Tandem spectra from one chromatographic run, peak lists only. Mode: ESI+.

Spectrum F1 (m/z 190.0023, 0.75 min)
mz = 185.0307 181.0421 177.9826 173.0887 173.0034 171.0710 170.9900 167.9484 165.9658 163.0274 162.0079 150.9179 146.9638 145.0993 145.0157 144.9511 144.0634 143.9772 143.9438 143.1237 130.9686 125.9922 125.9543 121.9739 112.9916 111.1149 102.9682 84.9582
Abund = 6.4 18.1 8.2 7.6 8.2 7.0 7.6 8.7 8.2 10.2 21.9 10.8 12.8 10.2 9.9 8.2 9.9 7.3 9.6 9.3 11.7 8.7 14.3 9.9 9.9 9.9 9.9 100.0

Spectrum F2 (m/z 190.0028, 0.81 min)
mz = 187.9808 181.0384 180.9793 178.9593 173.0501 171.0590 165.0071 163.0307 162.9720 162.9437 148.9709 148.9535 145.0190 144.9510 144.0012 131.0689 125.9848 120.9439 120.0260 116.9851 109.9574 105.9985 102.9663 102.9493 100.9937 98.0973 84.9596
Abund = 3.3 10.9 3.5 5.8 5.9 8.3 5.3 5.2 9.7 5.2 5.5 4.4 13.4 3.0 12.1 4.4 11.4 5.2 3.6 6.5 4.9 5.0 3.9 5.9 7.0 6.4 100.0

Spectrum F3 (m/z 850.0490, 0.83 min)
mz = 850.0427 809.0016 808.0015 807.9264 779.9613 722.3108 703.3318 676.0040 675.9772 636.2959 585.7006 560.6745 543.9073 515.6613 499.0121 446.7823 445.9422 431.9633 372.9905 329.9735 327.9842 317.9412 299.9300 247.9327 246.9219 245.9385 235.9794 229.9311 227.9263 226.9229 225.9287 216.9618 212.9166 175.9874 172.0007 167.9420
Abund = 11.0 27.8 100.0 6.3 4.4 4.2 4.4 5.4 6.1 4.4 4.7 4.5 4.2 4.2 4.3 4.3 4.7 5.2 4.0 5.4 11.0 5.3 7.6 4.2 11.1 8.6 4.4 4.7 9.1 6.9 6.7 4.8 3.9 8.2 4.8 10.6

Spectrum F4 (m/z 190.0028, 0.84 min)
mz = 187.0034 184.9994 181.0408 180.9809 178.9877 173.1189 173.0951 172.0623 166.9833 165.0097 163.9748 162.9679 161.0107 150.0133 149.0173 146.9939 146.9756 146.0419 145.9595 145.0156 145.0002 144.9879 143.9992 142.9534 140.0209 133.0234 131.0039 128.9901 127.9844 125.9876 121.9733 105.0352 102.9692 86.9674 84.9591
Abund = 7.3 3.8 16.8 9.8 9.0 7.3 6.0 11.5 10.4 7.5 8.7 7.7 8.3 3.8 10.2 7.0 6.0 7.9 8.3 11.7 6.8 6.4 16.2 7.9 10.9 10.2 7.9 10.2 6.2 19.0 10.4 9.0 24.7 8.5 100.0

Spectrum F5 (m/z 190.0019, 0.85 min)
mz = 181.0407 179.0191 174.1203 173.1324 166.9900 165.9578 163.0284 163.0012 162.0081 161.0082 160.9711 159.9464 156.9998 155.1028 147.0297 145.0479 145.0151 143.9948 143.0068 141.9568 141.0252 128.9834 125.9854 124.0392 102.9673 101.9620 87.9575 84.9590
Abund = 5.7 7.2 7.2 7.4 11.5 7.7 13.2 5.5 17.0 6.2 6.0 6.9 11.0 3.8 7.7 12.0 12.7 22.3 9.8 6.7 8.6 8.9 8.9 6.0 7.9 5.3 8.1 100.0

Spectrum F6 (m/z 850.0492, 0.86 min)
mz = 850.0502 808.9968 808.0899 808.0035 789.9800 740.9515 678.9232 676.9849 675.9827 655.9815 655.1418 605.9744 592.9895 536.8962 524.9128 513.9567 459.4431 416.9349 391.9350 388.9704 349.9142 338.9259 328.0232 299.9214 288.0032 280.9834 254.9798 248.9186 246.9227 245.9358 236.9546 234.9629 233.8948 232.9196 227.9236 217.0287
Abund = 15.3 27.2 5.0 100.0 5.0 3.9 4.0 5.8 16.7 5.1 3.6 4.2 3.9 4.1 5.2 3.7 4.1 4.2 4.0 4.1 4.0 4.1 5.0 8.1 3.6 4.2 7.5 12.9 11.8 4.5 4.0 6.5 4.0 8.7 14.2 4.3

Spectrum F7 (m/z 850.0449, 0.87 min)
mz = 850.0491 809.9907 809.0027 808.0076 807.9249 803.4814 719.9390 707.7351 682.9599 675.9785 654.9852 563.9955 563.9503 558.6094 543.9692 472.8080 470.2442 451.9505 333.2025 316.9421 295.0183 274.1161 256.9665 248.9254 247.0067 245.9310 243.9397 233.0769 229.9242 229.0751 228.9071 227.9197 210.9640 194.9841 162.9600 133.0051
Abund = 6.7 4.3 22.9 100.0 5.1 4.0 3.6 3.8 4.8 8.2 3.4 3.6 4.0 3.6 3.7 3.7 4.2 3.9 4.9 4.3 5.2 3.7 3.4 3.6 3.7 3.8 3.8 7.1 4.7 3.3 10.2 10.0 3.4 3.6 4.5 5.2

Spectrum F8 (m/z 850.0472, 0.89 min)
mz = 850.0513 810.0062 809.0001 808.0023 807.9117 720.9702 701.7381 700.9971 675.9853 636.9512 568.7828 563.9868 541.4365 495.8528 451.9623 435.7477 434.8463 431.9456 359.9436 346.9579 257.9458 248.9147 246.9191 245.9337 233.0858 229.9234 225.9301 212.9233 212.9026 175.9873 162.9608 153.9911 133.9996
Abund = 12.6 4.2 17.9 100.0 9.4 4.5 3.7 3.8 10.1 3.1 3.1 6.3 3.4 4.8 7.2 3.1 3.2 4.4 5.6 3.6 5.2 8.8 8.9 6.5 4.1 3.1 3.6 3.3 3.3 6.2 3.6 4.2 3.1

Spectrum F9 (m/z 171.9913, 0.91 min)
mz = 149.0077 143.9942 140.9669 139.0509 138.0998 134.9814 134.9400 128.9626 125.9845 118.9191 113.0645 109.1052 107.0874 105.9333 90.9043 84.9586
Abund = 7.6 9.7 13.7 10.3 12.5 3.6 24.9 10.9 8.2 9.4 12.8 12.5 8.5 14.6 10.3 100.0

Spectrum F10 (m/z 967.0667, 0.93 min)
mz = 923.0228 922.0095 820.8462 790.0104 784.1435 713.8269 696.9441 677.9791 570.9634 566.9563 565.9656 545.9266 488.0028 486.4119 453.9518 433.9413 401.8870 384.0146 371.9909 342.9174 321.9117 299.9315 292.1079 272.9621 250.9127 246.9158 246.8896 245.9400 234.9236 225.0745 185.9483 151.0090 147.0120
Abund = 23.6 100.0 9.5 7.5 9.8 6.3 7.8 11.3 6.0 11.5 5.0 8.5 5.0 12.3 11.3 4.8 5.0 6.5 5.8 6.8 5.5 8.3 8.5 8.0 24.1 9.3 9.0 20.1 10.3 7.8 8.0 9.5 11.0

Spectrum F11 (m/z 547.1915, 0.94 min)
mz = 502.0130 498.4957 498.2476 487.1432 460.9528 389.0378 365.1421 353.0097 338.1142 337.1059 337.0102 277.0490 248.9925 234.9623 234.0720 233.0795 179.0046 145.9796 141.0245 137.0574 115.9570 98.9756
Abund = 6.2 6.4 9.5 7.9 10.8 5.6 8.5 8.2 34.9 100.0 7.4 8.2 6.7 10.3 5.6 39.7 7.4 5.1 8.7 10.3 8.7 6.7

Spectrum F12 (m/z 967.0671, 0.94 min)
mz = 923.9495 923.0244 922.0053 899.9030 808.0421 757.7747 721.7562 677.9607 658.0339 640.6619 633.8009 603.3623 583.8607 550.8807 500.9946 499.7093 454.9078 454.7429 451.9242 438.9758 391.9336 379.4095 378.7866 342.9234 327.9842 319.9374 299.9309 293.8828 292.2875 286.0367 265.9404 247.9309 243.9469 230.9248 229.9182 212.9133
Abund = 7.8 24.8 100.0 9.0 8.4 13.7 12.4 7.8 12.1 9.9 7.8 8.1 13.7 12.1 8.4 10.6 7.1 21.1 7.8 12.1 10.9 10.9 9.9 10.6 9.3 7.1 21.4 17.4 11.5 12.4 9.9 22.7 11.8 10.2 15.2 10.2

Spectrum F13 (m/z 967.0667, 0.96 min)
mz = 925.0259 923.0118 922.0157 921.8672 921.8273 794.9093 790.9930 789.9966 657.9518 602.7519 574.7303 500.8932 459.9306 447.9750 404.7101 402.4308 387.2166 381.4236 365.7896 363.9006 341.9401 339.9449 321.9196 312.9293 292.8415 247.9339 245.9357 229.9208 227.9214 182.9683 166.0269
Abund = 4.7 28.7 100.0 6.9 6.3 14.2 10.1 7.3 6.9 5.4 10.4 9.8 7.6 8.5 6.9 8.8 6.6 10.4 10.7 12.6 8.2 5.7 8.2 12.6 8.2 6.9 17.3 19.6 18.0 11.7 11.4

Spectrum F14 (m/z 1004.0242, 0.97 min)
mz = 945.0720 944.9819 943.9895 875.2725 862.2903 824.8394 823.6614 789.9855 736.2839 728.6309 677.9743 673.7991 655.2113 569.2438 521.7444 488.0219 485.9797 475.4113 464.4813 445.2516 424.0647 421.9210 413.8922 395.7391 386.9018 368.9448 339.9238 328.9708 271.9358 255.9343 246.9162 238.9483 238.8348 227.9262 196.9511 84.9573
Abund = 12.7 36.2 100.0 9.4 14.1 6.5 9.8 11.2 12.0 6.9 31.9 4.3 13.0 15.2 8.3 7.2 18.5 17.4 16.7 12.3 14.1 10.5 9.4 6.9 13.4 9.8 12.3 12.3 10.1 10.1 13.0 8.3 10.1 10.1 14.1 8.7

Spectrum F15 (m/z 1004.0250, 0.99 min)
mz = 946.0112 944.9948 943.9895 922.0259 921.9689 903.0215 789.9635 706.4042 705.7502 700.8067 638.8273 519.4955 503.9553 502.9586 494.9370 474.8674 466.0873 453.9543 384.8085 378.9363 348.9851 337.0708 325.0018 247.9261 238.9595 234.9609 185.9477 164.9573 86.0957 84.9575
Abund = 4.9 13.3 100.0 5.2 3.6 5.2 4.9 7.3 6.2 6.0 6.2 9.0 3.6 7.1 9.2 5.4 6.7 3.9 6.5 4.5 3.4 3.9 11.6 5.0 4.3 3.9 6.5 7.5 6.0 18.3

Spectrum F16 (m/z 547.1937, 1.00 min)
mz = 502.0763 492.9109 458.8518 449.9293 411.9210 387.9787 380.9479 368.9958 357.9032 357.7979 340.1173 339.0828 338.1056 337.1030 336.9863 331.8153 319.0189 309.7626 297.9307 295.0403 293.3185 285.0679 284.0016 274.9678 257.9916 251.8519 235.0841 233.0788 230.9854 210.9133 192.8783 180.9543 159.9391
Abund = 5.8 9.3 3.0 5.1 11.1 6.9 5.8 3.7 6.0 5.3 8.3 10.4 17.4 100.0 13.4 7.9 7.2 5.1 4.9 4.2 8.3 7.4 8.6 7.2 4.4 6.5 7.6 22.7 7.4 7.9 4.4 10.7 9.3

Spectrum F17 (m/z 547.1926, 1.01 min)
mz = 526.5089 519.2088 508.7862 497.8568 471.1414 435.0681 419.1377 405.9951 405.0876 389.3716 363.8910 357.9881 354.9353 351.8885 339.0993 338.1132 337.1072 337.0551 336.9881 335.3545 335.2299 272.9723 271.1759 260.9575 250.9440 248.9465 247.9352 237.8733 233.0755 208.9368 199.9367 197.0090 192.9180 160.9909 149.0607 105.0358
Abund = 11.1 4.6 9.0 4.6 6.5 7.1 7.5 5.4 6.1 7.5 4.8 6.3 5.7 8.0 3.1 23.4 100.0 12.8 3.3 4.8 6.7 3.6 7.7 5.0 7.9 4.0 6.1 5.0 10.9 7.5 4.6 7.9 7.3 3.6 6.1 9.2

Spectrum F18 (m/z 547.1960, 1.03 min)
mz = 472.8487 459.2183 458.2030 398.1035 338.6845 338.1130 337.1063 337.0532 323.9417 309.1698 308.1419 288.0349 267.0609 250.8591 233.0755 212.9315 195.8863 179.0023 129.0231 127.0786
Abund = 3.8 8.8 8.4 7.6 3.6 22.7 100.0 11.8 8.6 5.0 4.4 5.0 6.7 4.8 12.8 4.6 4.2 5.7 7.4 3.4

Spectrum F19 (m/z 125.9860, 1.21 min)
mz = 125.9828 118.9500 116.9738 108.0437 108.0064 107.9493 107.0837 106.9437 104.9646 102.9640 86.9610 84.9591 82.0662 81.0711 80.9930
Abund = 3.5 5.7 5.1 3.1 4.0 4.7 3.7 3.9 3.9 4.2 6.0 100.0 6.1 3.2 18.1

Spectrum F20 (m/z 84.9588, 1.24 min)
mz = 84.9589 77.8964 77.8646 77.7528 77.0970
Abund = 100.0 5.8 5.1 10.2 4.8

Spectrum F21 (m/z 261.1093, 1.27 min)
mz = 261.1078 235.2792 224.9292 215.0254 210.0432 209.1576 207.0596 205.8876 204.0444 191.0123 181.9719 159.0311 116.9991 97.9667
Abund = 100.0 8.3 12.0 28.3 9.4 6.2 8.3 12.7 17.7 6.9 12.3 12.3 12.3 12.0

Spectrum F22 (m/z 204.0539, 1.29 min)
mz = 197.0127 186.9959 184.9711 181.0455 181.0237 177.0186 175.0269 167.1066 163.0259 163.0015 162.0153 161.0019 145.9557 145.0182 144.1403 144.0030 143.9875 143.0016 142.9619 138.9904 138.0551 118.9415 116.9977 116.9668 115.9851 113.1348 105.0315 97.9704 84.9589
Abund = 5.5 5.5 17.5 8.1 5.5 5.7 3.6 3.8 21.6 4.6 3.8 7.0 5.0 8.6 7.0 6.7 5.1 6.3 5.3 5.0 7.7 4.1 6.7 7.0 7.6 4.8 5.5 11.2 100.0

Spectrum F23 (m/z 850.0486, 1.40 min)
mz = 808.9921 807.9977 807.8192 675.9728 667.6299 637.8350 631.0746 564.9616 546.4328 535.9347 535.8667 451.9511 374.0007 361.9779 358.9410 337.9417 336.0105 334.7240 317.9403 299.9287 298.9453 297.9312 258.9560 250.9114 245.9362 236.9690 232.9092 227.9232 216.9503 213.9771 207.8963 185.9510 183.9488 161.9812 151.9806 140.9729
Abund = 6.4 100.0 4.7 16.9 5.8 4.7 4.3 4.0 3.9 4.5 5.3 5.7 4.0 6.8 4.8 5.8 7.3 4.3 4.9 7.6 4.4 3.9 3.9 4.8 5.3 5.0 4.2 12.0 10.5 4.5 4.2 7.7 4.2 5.4 4.0 4.7

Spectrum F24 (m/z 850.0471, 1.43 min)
mz = 850.0404 810.0090 809.0065 808.0023 685.7978 676.9845 675.9846 655.9789 573.7775 543.9579 507.3839 462.0038 436.8876 431.9478 409.0524 350.9476 350.0706 342.9415 285.0192 276.9733 260.9524 247.9260 247.0087 245.9354 236.9673 217.9727 214.9078 210.9153 187.9473 177.9749 173.9881 172.9887 152.9987 146.0294 134.9874 83.0198
Abund = 19.7 10.4 23.1 100.0 4.3 6.7 13.5 8.0 5.4 9.9 6.3 4.1 4.3 8.7 4.0 6.7 4.9 7.4 6.2 4.8 4.1 4.4 4.7 8.5 4.8 6.3 4.3 6.2 3.8 4.2 4.1 5.2 3.7 4.2 4.7 5.7

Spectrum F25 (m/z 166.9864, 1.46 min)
mz = 149.0578 149.0104 146.9595 142.9800 135.0444 130.9671 125.9844 118.9967 113.9386 110.0959 105.0334 86.9649 84.9593 84.9342
Abund = 8.4 7.1 8.4 8.4 4.0 7.1 6.2 7.6 5.3 10.7 16.0 6.7 100.0 7.3

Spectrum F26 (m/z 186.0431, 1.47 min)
mz = 182.0481 181.0386 170.9784 162.0085 153.0516 146.9553 143.9878 143.9597 141.9554 125.9865 120.9808 119.9734 118.9652 118.9385 114.9534 113.9585 98.9356 95.9719 84.9592
Abund = 6.3 8.9 10.7 5.1 6.6 8.9 6.9 15.7 8.1 3.6 8.4 6.6 7.6 6.3 7.4 9.1 5.6 9.1 100.0

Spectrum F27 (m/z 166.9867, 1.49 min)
mz = 162.0125 127.0023 125.9823 121.0632 110.9753 102.9703 84.9586
Abund = 8.9 10.6 3.8 12.2 10.4 6.3 100.0

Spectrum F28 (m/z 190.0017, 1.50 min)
mz = 186.9731 185.7822 181.0392 181.0053 172.1289 167.0203 166.0614 165.2132 163.0241 162.0090 154.9134 152.0361 148.9756 144.9590 143.9938 142.9980 142.1226 130.9660 125.9882 120.9781 116.9649 105.0321 100.9914 98.9963 84.9609 81.8876
Abund = 3.1 5.2 40.5 10.1 7.2 6.6 5.6 3.1 14.9 7.4 6.8 7.0 5.0 6.8 16.1 5.6 7.0 9.3 10.1 7.8 11.4 7.4 9.9 4.5 100.0 5.8

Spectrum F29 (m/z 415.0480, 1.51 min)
mz = 415.0482 413.1566 399.0712 388.0545 387.2137 359.2467 339.2234 337.2059 284.0366 273.1003 265.0181 264.9318 258.0108 255.9689 215.0187 194.9419 150.0169 149.0594 140.9885 108.9707 105.0307 81.0328 80.9432 77.0306
Abund = 7.9 8.7 11.1 13.9 20.6 13.9 15.1 11.9 10.7 14.7 19.4 10.7 6.3 19.4 11.9 11.5 13.9 100.0 5.2 17.9 16.3 14.3 18.2 14.3

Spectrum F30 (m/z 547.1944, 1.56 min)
mz = 506.9119 503.8440 477.1682 463.9369 427.1114 417.9704 417.0840 416.9264 415.7416 400.0926 391.2825 348.2553 339.1158 338.1100 338.0269 337.9613 337.1040 337.0305 334.0278 326.9799 288.8320 267.9969 253.8856 248.9222 233.0743 214.9853 197.0112 164.8869 144.9960 109.0973
Abund = 5.7 8.3 7.0 8.0 6.8 5.0 5.5 5.2 13.7 8.8 9.0 9.5 4.3 29.8 4.3 11.5 100.0 6.5 8.8 4.7 10.2 8.0 7.0 4.7 17.0 5.7 7.8 8.3 8.3 8.0

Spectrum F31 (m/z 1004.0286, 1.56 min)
mz = 944.9825 943.9922 922.0096 902.0207 882.9829 874.6888 808.3586 790.1122 773.7023 770.9575 762.6275 755.7469 747.8514 719.7061 713.9288 674.3937 660.7896 639.9266 639.8441 571.6609 560.7900 531.1402 506.7801 498.0110 454.9577 408.3385 399.0706 381.0292 185.0385 174.8300 160.0267 135.0005 112.9883 86.0969 84.9587 84.0796
Abund = 14.2 100.0 18.4 11.9 11.1 6.7 5.0 4.8 7.9 6.5 5.8 4.8 6.3 8.6 5.2 7.7 7.5 5.8 7.9 7.3 5.4 5.8 6.5 4.6 7.5 10.4 7.3 5.2 7.3 5.0 6.1 5.6 5.6 9.0 13.6 9.4

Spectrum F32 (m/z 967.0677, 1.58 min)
mz = 923.0402 922.0093 921.9324 790.9946 733.3512 680.4145 677.9810 660.2979 622.0090 539.0201 525.9316 470.8854 460.0041 440.1099 425.6894 393.8755 384.9438 382.8129 330.7642 299.9139 260.8617 258.9586 250.9069 249.9244 249.0394 248.9085 236.9602 229.9227 226.9124 219.0009 212.9174 210.9257 172.0310 154.9975 151.0037 126.9099
Abund = 21.9 100.0 16.3 12.4 11.5 7.4 11.5 8.0 8.6 7.7 8.6 10.4 9.8 7.4 14.8 11.2 8.3 7.7 9.5 8.6 12.4 10.4 12.4 8.3 15.7 10.9 9.5 34.6 9.8 8.0 7.4 10.9 10.1 7.1 10.9 14.8

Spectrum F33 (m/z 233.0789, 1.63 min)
mz = 233.0766 208.9682 197.0129 193.0074 192.9795 190.9513 181.0372 172.1705 163.0273 162.9886 162.9707 162.0102 160.9916 159.9716 150.1848 146.9994 145.0141 143.9974 143.9684 132.9031 130.0674 129.9465 128.9839 125.9845 113.9681 102.9637 100.9885 100.9679 97.9660 87.0432 84.9598
Abund = 100.0 7.2 10.1 7.8 6.8 7.8 5.5 7.2 6.3 4.9 8.0 11.6 2.7 5.9 7.2 7.2 6.3 22.4 6.5 7.2 10.8 8.6 5.7 24.0 7.2 3.6 6.1 7.4 16.2 7.0 69.4

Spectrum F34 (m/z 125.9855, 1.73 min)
mz = 110.0073 109.0258 102.9694 100.0821 84.9594 83.0502
Abund = 4.2 4.7 19.0 5.4 100.0 6.0

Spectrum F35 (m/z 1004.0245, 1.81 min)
mz = 945.0462 944.9744 943.9946 937.9625 922.0153 901.9987 876.0236 847.8532 789.9909 775.6959 772.8729 765.8593 707.8104 656.1763 653.4319 623.0553 622.8859 567.0279 556.1971 554.9160 534.9445 531.0836 527.9173 517.5101 494.4975 490.3521 469.9454 438.8565 394.0572 353.0757 325.0460 321.8922 286.9254 216.9618 169.9204 84.9577
Abund = 4.8 11.8 100.0 5.9 3.9 5.7 5.2 7.4 16.4 6.1 4.6 5.9 7.0 4.1 6.3 3.7 3.9 6.3 9.6 5.5 4.2 5.2 4.8 10.9 4.4 4.1 5.2 10.7 5.7 7.7 4.6 4.6 4.8 6.4 5.5 15.6

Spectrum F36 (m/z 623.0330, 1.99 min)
mz = 623.0403 558.0165 540.0095 478.8737 477.9852 475.9907 455.9869 415.9776 414.9338 393.9701 369.0141 331.9509 309.9487 308.9468 291.9418 290.9241 289.9389 288.9341 287.9503 274.9286 267.9341 250.9087 248.9178 247.9313 246.9197 245.9339 243.9378 240.8967 232.9164 227.9266 226.9758 210.9181 208.9643 206.9675 167.9367 131.9567
Abund = 100.0 29.0 35.3 11.1 29.9 30.2 34.5 14.0 11.1 28.5 11.8 14.7 18.6 11.4 11.1 13.8 18.1 15.5 17.4 10.6 12.1 10.6 11.8 40.1 26.6 65.2 24.2 11.8 12.8 32.1 12.1 18.8 13.8 15.5 13.0 14.3

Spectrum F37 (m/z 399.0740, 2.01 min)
mz = 399.0796 393.2255 389.0936 371.0966 371.0548 357.0834 355.1738 348.1680 341.2076 341.1216 339.2231 338.1043 337.1043 331.2176 324.2508 311.1822 300.9188 285.0681 273.0405 269.0274 255.0370 254.9649 209.9793 202.0129 197.0099 184.0030 178.9996 160.9911 158.9981 149.0635 141.0250 117.0022 105.0321
Abund = 55.9 9.4 15.1 12.1 9.1 6.0 4.5 8.3 4.9 8.3 7.2 18.9 100.0 19.3 12.8 12.8 11.3 27.5 14.0 11.7 14.7 11.7 16.2 12.8 17.0 10.6 31.3 40.7 17.7 22.6 10.6 14.0 33.6

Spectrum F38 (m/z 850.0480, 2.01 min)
mz = 850.0543 810.1710 809.9716 809.0071 807.9987 726.9154 697.3687 675.9880 655.9742 549.7487 543.9659 531.9520 471.9604 451.9563 359.9410 357.9493 332.9794 299.9280 297.1457 272.9554 259.9243 251.9346 248.9286 246.9190 245.9300 236.9572 233.0794 227.9392 223.9308 212.9118 207.9159 180.8967 167.9385 165.9461 164.9578 149.9447
Abund = 10.7 6.4 4.2 14.2 100.0 6.0 4.6 11.3 4.5 4.7 5.8 4.2 4.2 6.7 4.8 4.3 4.6 7.0 6.4 4.5 6.1 4.8 9.4 4.6 7.8 9.8 6.5 5.6 5.1 8.4 4.1 4.6 5.9 4.6 4.2 5.0

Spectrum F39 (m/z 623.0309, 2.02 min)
mz = 623.0323 558.0297 540.0055 477.9914 475.9951 455.9882 415.9706 413.9818 393.9627 371.9669 332.9482 291.9395 287.9482 285.9473 269.9325 267.9368 266.9273 265.9411 250.9712 248.9145 246.9205 243.9406 242.9272 229.9240 228.9103 227.9269 226.9147 225.9282 212.9126 210.9134 187.9714 186.9636 167.9969 162.9638 125.9920 124.9104
Abund = 100.0 29.5 65.0 74.3 86.4 71.0 38.8 35.5 36.1 45.4 38.3 63.9 43.7 58.5 25.1 69.4 24.6 27.3 25.7 47.0 36.6 88.0 25.1 44.3 92.3 81.9 27.9 86.9 51.4 29.0 26.2 49.7 38.3 32.3 66.1 26.8

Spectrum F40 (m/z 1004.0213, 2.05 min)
mz = 946.9755 946.3441 945.9852 945.0217 944.9745 943.9859 929.2080 901.9949 854.3348 790.0278 781.3282 701.7222 680.4844 678.9557 643.5164 590.7291 549.2419 510.4340 507.9319 507.9080 453.9228 383.9419 367.9170 365.9387 361.8908 346.9143 341.9359 270.9253 247.9322 245.9326 228.9113 205.9804 149.0591 84.9576 84.0799 83.0190
Abund = 6.0 6.7 5.8 25.9 22.7 100.0 4.2 4.4 5.3 7.6 9.3 4.6 8.8 4.4 4.9 5.1 6.5 10.9 3.9 4.6 6.2 5.6 6.9 8.1 6.9 6.9 6.9 8.6 6.5 7.2 7.4 6.9 6.7 6.7 16.2 5.8

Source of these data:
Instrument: maXis
Sample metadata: run type: blank
Project: CMI - UVA Fecal Metabolomics 10.11.2018
Keywords: CMI, GNPS, Fecal, Metabolomics
MassIVE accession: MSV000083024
